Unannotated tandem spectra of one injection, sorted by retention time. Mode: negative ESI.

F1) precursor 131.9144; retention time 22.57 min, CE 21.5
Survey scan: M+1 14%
(71.0969,7)
(99.9242,8)
(100.9320,5)
(115.9193,100)

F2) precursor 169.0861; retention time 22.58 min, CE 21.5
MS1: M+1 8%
(71.0487,7)
(83.0489,5)
(97.0642,8)
(125.0596,8)
(125.0958,100)
(126.0993,5)
(169.0859,37)

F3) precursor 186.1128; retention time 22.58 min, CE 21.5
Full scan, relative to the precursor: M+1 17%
(125.0958,57)
(139.8874,4)
(141.9042,4)
(142.0942,3)
(142.8970,7)
(158.8919,12)
(186.1127,100)

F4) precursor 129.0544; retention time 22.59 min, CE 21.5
(53.9364,19)
(63.0304,18)
(84.9369,20)
(85.0278,100)
(99.9245,49)
(101.0231,26)
(129.0547,32)

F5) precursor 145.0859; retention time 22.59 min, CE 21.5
(83.0488,7)
(99.9241,5)
(100.9322,42)
(101.0594,6)
(101.9324,4)
(115.9193,100)
(116.9194,13)
(116.9274,4)
(145.0856,5)

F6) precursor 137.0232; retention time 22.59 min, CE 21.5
(93.0331,100)
(94.0365,10)
(108.0205,14)
(137.0234,92)

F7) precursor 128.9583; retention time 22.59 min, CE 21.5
(69.0359,100)
(69.0402,51)
(71.0378,6)
(85.0281,26)
(92.9891,6)
(99.9244,16)
(101.0230,13)

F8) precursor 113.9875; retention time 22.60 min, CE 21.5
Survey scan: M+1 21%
(68.9942,100)
(69.9976,84)
(97.9300,9)
(113.9876,18)

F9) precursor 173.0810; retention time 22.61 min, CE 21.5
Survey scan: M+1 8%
(59.0122,6)
(99.9242,8)
(111.0802,60)
(112.0834,3)
(115.9194,9)
(116.9273,10)
(127.1114,5)
(129.0547,4)
(129.0911,5)
(129.8775,5)
(173.0809,100)

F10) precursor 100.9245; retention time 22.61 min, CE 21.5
(99.9243,37)
(100.9030,1)
(100.9246,40)
(100.9321,100)
(100.9653,1)

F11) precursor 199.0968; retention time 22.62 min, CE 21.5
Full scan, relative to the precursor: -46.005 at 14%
(50.9960,13)
(96.9246,37)
(110.9417,31)
(155.1070,79)
(156.8936,62)
(166.8904,40)
(199.0966,100)

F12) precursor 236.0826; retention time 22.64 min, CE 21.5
(62.0750,10)
(91.9300,29)
(103.9189,14)
(145.9300,9)
(148.0298,8)
(154.8382,8)
(174.0085,38)
(176.0242,88)
(178.0402,100)
(203.8649,8)
(204.9396,19)

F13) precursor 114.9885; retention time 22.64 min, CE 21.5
(68.9942,56)
(71.0126,4)
(97.9297,13)
(99.9242,100)
(114.9880,6)

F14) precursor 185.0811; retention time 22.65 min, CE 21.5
(123.0800,13)
(125.0958,28)
(138.8893,8)
(139.8785,8)
(140.8987,67)
(141.0908,100)
(156.8940,97)
(164.9947,7)
(185.0811,75)

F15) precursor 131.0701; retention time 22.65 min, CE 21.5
(85.0643,26)
(87.0436,100)
(99.9244,34)
(113.0229,15)
(113.9248,80)
(118.8380,12)
(131.0700,66)

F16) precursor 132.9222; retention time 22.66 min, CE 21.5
(100.9321,6)
(115.9193,100)
(116.9196,4)
(132.9221,18)

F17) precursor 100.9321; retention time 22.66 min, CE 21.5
(53.0048,1)
(55.9224,1)
(100.9322,100)

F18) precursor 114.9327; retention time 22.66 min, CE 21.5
(68.9942,44)
(71.0122,3)
(97.9300,11)
(99.9243,52)
(114.9327,100)

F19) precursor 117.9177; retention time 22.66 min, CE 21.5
(70.9925,8)
(99.9243,100)
(100.9244,18)
(101.9228,4)
(117.9177,42)

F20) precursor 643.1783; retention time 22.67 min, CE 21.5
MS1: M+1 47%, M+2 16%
(100.9321,19)
(115.9194,42)
(158.9745,100)
(397.8658,4)
(570.3566,4)

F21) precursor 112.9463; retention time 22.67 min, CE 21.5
(68.9942,100)

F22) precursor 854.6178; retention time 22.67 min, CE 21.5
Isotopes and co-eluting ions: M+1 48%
(70.8794,6)
(70.8835,6)
(100.9322,17)
(115.9193,42)
(158.9744,100)

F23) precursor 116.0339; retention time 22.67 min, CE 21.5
(97.9298,4)
(99.9243,100)
(100.9244,6)

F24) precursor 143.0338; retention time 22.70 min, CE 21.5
(69.9410,100)
(75.9046,9)
(88.0316,8)
(98.9377,22)
(99.9246,8)
(112.9510,8)
(113.9247,44)

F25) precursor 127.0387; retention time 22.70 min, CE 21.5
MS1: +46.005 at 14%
(62.0064,40)
(71.9066,38)
(83.0484,99)
(99.9390,36)
(127.0387,100)

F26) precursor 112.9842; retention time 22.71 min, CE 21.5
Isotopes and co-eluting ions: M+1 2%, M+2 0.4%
(68.9942,100)
(112.9842,10)

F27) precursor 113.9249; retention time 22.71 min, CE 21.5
(59.0486,4)
(68.9942,100)
(69.9976,95)
(97.9301,13)
(113.9249,98)

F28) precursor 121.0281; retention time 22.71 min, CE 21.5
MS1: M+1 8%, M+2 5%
(70.9370,10)
(94.0281,3)
(111.9532,2)
(121.0281,100)

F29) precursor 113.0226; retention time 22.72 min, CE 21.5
(68.9942,100)

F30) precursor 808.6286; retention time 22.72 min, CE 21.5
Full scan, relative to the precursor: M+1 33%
(68.9943,10)
(112.9842,100)

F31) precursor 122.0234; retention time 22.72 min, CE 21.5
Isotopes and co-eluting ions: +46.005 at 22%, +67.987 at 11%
(50.7740,6)
(62.2923,6)
(62.5350,7)
(70.4538,41)
(70.4579,12)
(94.0284,35)
(99.2020,7)
(122.0236,100)

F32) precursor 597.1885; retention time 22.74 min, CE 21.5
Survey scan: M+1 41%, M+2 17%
(100.9320,16)
(112.9843,13)
(115.9193,49)
(158.9744,100)

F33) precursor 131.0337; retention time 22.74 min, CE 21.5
(59.0120,7)
(85.0644,19)
(87.0438,58)
(99.9242,29)
(113.0234,7)
(113.9248,100)
(131.0336,34)

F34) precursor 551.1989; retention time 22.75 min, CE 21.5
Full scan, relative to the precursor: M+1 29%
(68.9942,9)
(112.9842,100)

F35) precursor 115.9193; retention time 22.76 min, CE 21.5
(99.9242,12)
(115.9193,100)

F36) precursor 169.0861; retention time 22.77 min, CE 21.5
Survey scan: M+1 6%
(71.0487,10)
(83.0485,4)
(123.0807,5)
(125.0594,9)
(125.0958,100)
(169.0860,33)

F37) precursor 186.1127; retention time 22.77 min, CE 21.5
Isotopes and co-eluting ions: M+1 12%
(125.0958,64)
(127.8878,3)
(139.8887,3)
(141.9036,3)
(142.8968,13)
(158.0811,3)
(158.8921,23)
(186.1127,100)

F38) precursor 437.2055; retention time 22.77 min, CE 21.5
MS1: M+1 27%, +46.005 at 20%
(68.9941,7)
(112.9842,100)

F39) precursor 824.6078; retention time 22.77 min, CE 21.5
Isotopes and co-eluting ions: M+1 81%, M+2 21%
(100.9321,15)
(115.9193,44)
(158.9744,100)

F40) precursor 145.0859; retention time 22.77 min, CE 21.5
(83.0487,5)
(99.9242,5)
(100.9321,55)
(101.0592,6)
(101.9322,4)
(115.9193,100)
(116.9194,9)

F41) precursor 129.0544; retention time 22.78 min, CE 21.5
(85.0281,100)
(99.9242,76)
(101.0232,29)
(129.0541,43)

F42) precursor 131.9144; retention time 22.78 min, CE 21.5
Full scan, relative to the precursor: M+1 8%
(99.9242,7)
(100.9319,5)
(115.9193,100)

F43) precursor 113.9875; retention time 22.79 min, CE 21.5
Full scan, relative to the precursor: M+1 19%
(68.9942,100)
(69.9976,86)
(97.9297,12)
(113.9876,16)

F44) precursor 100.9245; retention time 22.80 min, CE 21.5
(99.9243,36)
(100.8948,1)
(100.9019,1)
(100.9245,43)
(100.9321,100)
(100.9585,1)
(100.9660,1)

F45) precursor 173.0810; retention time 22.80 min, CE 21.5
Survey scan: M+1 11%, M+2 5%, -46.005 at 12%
(59.0123,6)
(99.9244,10)
(111.0801,62)
(112.0834,3)
(115.9192,7)
(116.9272,8)
(129.0545,5)
(129.0905,5)
(129.8780,17)
(145.0345,3)
(173.0810,100)

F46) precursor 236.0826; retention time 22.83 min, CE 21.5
(87.9235,8)
(87.9517,6)
(91.9297,25)
(103.9186,17)
(107.9246,10)
(146.9368,8)
(174.0089,27)
(176.0240,81)
(178.0399,100)
(203.9403,23)
(204.9398,13)
(236.0835,17)

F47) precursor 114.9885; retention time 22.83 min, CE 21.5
(68.9942,29)
(97.9299,14)
(99.9243,100)

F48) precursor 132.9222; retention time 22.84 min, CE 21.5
(100.9321,8)
(115.9193,100)
(116.9194,4)
(132.9221,21)

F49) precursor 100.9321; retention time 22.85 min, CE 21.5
(99.9243,38)
(100.8988,1)
(100.9246,39)
(100.9321,100)
(101.0228,1)

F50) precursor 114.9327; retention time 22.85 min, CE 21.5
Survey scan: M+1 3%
(68.9942,27)
(97.9297,9)
(99.9243,52)
(114.9327,100)

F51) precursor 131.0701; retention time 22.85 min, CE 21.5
(85.0643,22)
(87.0436,63)
(99.9245,50)
(111.9394,8)
(113.0228,8)
(113.9250,100)
(128.0785,7)
(131.0700,38)

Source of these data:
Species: Solanum lycopersicum
MS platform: Thermo Q Exactive Plus Orbitrap
Preparation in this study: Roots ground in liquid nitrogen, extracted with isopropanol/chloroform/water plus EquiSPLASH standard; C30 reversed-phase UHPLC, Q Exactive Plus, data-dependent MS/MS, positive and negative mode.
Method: C30 reversed phase, negative mode
Extract: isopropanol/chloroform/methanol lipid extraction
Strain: Moneymaker
Material: roots
Treatment: hypoxia (48 h waterlogging)
Data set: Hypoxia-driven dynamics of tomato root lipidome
